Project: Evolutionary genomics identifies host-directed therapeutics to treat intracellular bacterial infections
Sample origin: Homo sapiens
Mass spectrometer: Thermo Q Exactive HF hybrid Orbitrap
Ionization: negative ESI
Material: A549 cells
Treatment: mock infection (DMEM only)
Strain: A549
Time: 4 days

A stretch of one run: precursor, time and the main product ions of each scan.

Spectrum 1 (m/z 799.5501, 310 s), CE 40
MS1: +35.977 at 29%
57.9746 [3]
59.0126 [4]
61.9875 [3]
75.9017 [3]
78.9579 [70]
96.9687 [5]
104.1151 [2]
152.9947 [40]
171.0055 [6]
192.0975 [2]
255.2320 [5]
279.2303 [3]
281.2487 [47]
283.2641 [67]
284.2678 [7]
301.8007 [3]
305.2486 [99]
307.2639 [49]
309.2796 [6]
333.2811 [9]
335.2932 [3]
406.2835 [4]
419.2570 [6]
420.2607 [3]
511.3055 [4]
644.7689 [3]
674.9869 [3]
698.4799 [4]
712.5052 [13]
782.6360 [3]
799.5501 [100]

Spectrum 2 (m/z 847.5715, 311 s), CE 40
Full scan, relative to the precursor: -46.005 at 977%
78.9581 [80]
131.8825 [12]
152.1493 [14]
197.0100 [12]
241.0117 [29]
243.9905 [13]
281.2495 [22]
301.7779 [14]
307.2662 [45]
365.7678 [17]
377.2466 [20]
403.2641 [22]
847.5748 [100]

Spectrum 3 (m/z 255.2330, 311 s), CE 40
68.0551 [1]
255.2329 [100]

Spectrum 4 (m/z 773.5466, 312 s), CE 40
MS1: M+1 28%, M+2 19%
78.9580 [32]
152.9954 [6]
168.0427 [13]
227.2008 [24]
253.2176 [100]
255.2325 [58]
281.2489 [32]
281.2790 [5]
301.8038 [8]
641.1843 [5]
686.5187 [6]
713.5580 [7]
716.5235 [63]
733.7256 [5]
773.5366 [8]

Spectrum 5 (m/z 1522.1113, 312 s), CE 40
112.0784 [2]
138.0314 [2]
139.0318 [2]
155.2377 [2]
168.0426 [5]
224.0699 [5]
227.2014 [18]
228.2062 [3]
253.1864 [2]
253.2175 [93]
254.2206 [22]
255.2330 [51]
256.2364 [12]
281.2489 [25]
282.2524 [5]
301.7754 [5]
301.8169 [3]
336.0624 [2]
716.5244 [100]
717.5278 [93]
717.6722 [4]
791.5632 [2]
1259.3159 [2]

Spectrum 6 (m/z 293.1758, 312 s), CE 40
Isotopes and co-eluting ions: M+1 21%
96.9586 [14]
110.9510 [5]
113.0070 [6]
131.1504 [5]
136.0885 [24]
177.0911 [14]
192.1153 [23]
193.1587 [56]
220.1463 [49]
221.1543 [100]
236.1054 [68]
249.1862 [14]
293.1760 [51]

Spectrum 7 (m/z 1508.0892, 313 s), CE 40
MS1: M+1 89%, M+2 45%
123.7817 [1]
125.1140 [1]
168.0422 [3]
204.9606 [2]
224.0701 [2]
227.2019 [9]
236.6482 [2]
253.2173 [63]
255.2329 [33]
255.2632 [2]
281.2487 [13]
301.7852 [8]
327.7539 [2]
480.3169 [2]
520.8108 [2]
716.5250 [100]
776.5459 [7]
1276.1846 [2]

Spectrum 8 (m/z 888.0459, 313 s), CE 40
78.9578 [100]
96.9684 [22]
152.9949 [23]
223.0013 [8]
241.0116 [32]
273.2053 [2]
283.2643 [54]
283.2991 [3]
284.2688 [5]
301.7761 [5]
305.2484 [29]
306.2509 [3]
310.8701 [2]
315.0499 [2]
419.2558 [7]
581.3121 [6]
582.3148 [2]

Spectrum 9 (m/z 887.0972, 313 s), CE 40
78.9578 [100]
96.9687 [28]
152.9950 [34]
165.8703 [3]
169.9589 [3]
223.0009 [11]
241.0124 [43]
283.2644 [83]
301.7752 [12]
305.2487 [51]
402.9334 [4]
419.2567 [10]
581.3063 [10]
731.1967 [3]

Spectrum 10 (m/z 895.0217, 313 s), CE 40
106.3515 [83]
122.2006 [63]
210.4978 [78]
301.7947 [100]
649.1727 [85]

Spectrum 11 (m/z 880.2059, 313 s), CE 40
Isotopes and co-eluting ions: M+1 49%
66.9885 [44]
139.0774 [52]
236.9830 [52]
301.7729 [83]
301.8126 [100]
361.2894 [44]
709.3873 [49]

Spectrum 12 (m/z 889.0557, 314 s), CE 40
68.9454 [3]
78.9578 [100]
96.9686 [17]
150.0436 [3]
152.9945 [27]
223.0012 [9]
241.0121 [46]
242.0153 [5]
283.2640 [45]
284.2678 [29]
301.8037 [4]
305.2486 [31]
306.2523 [22]
419.2578 [7]
420.2635 [6]
581.3180 [3]
582.3163 [6]
711.3784 [3]
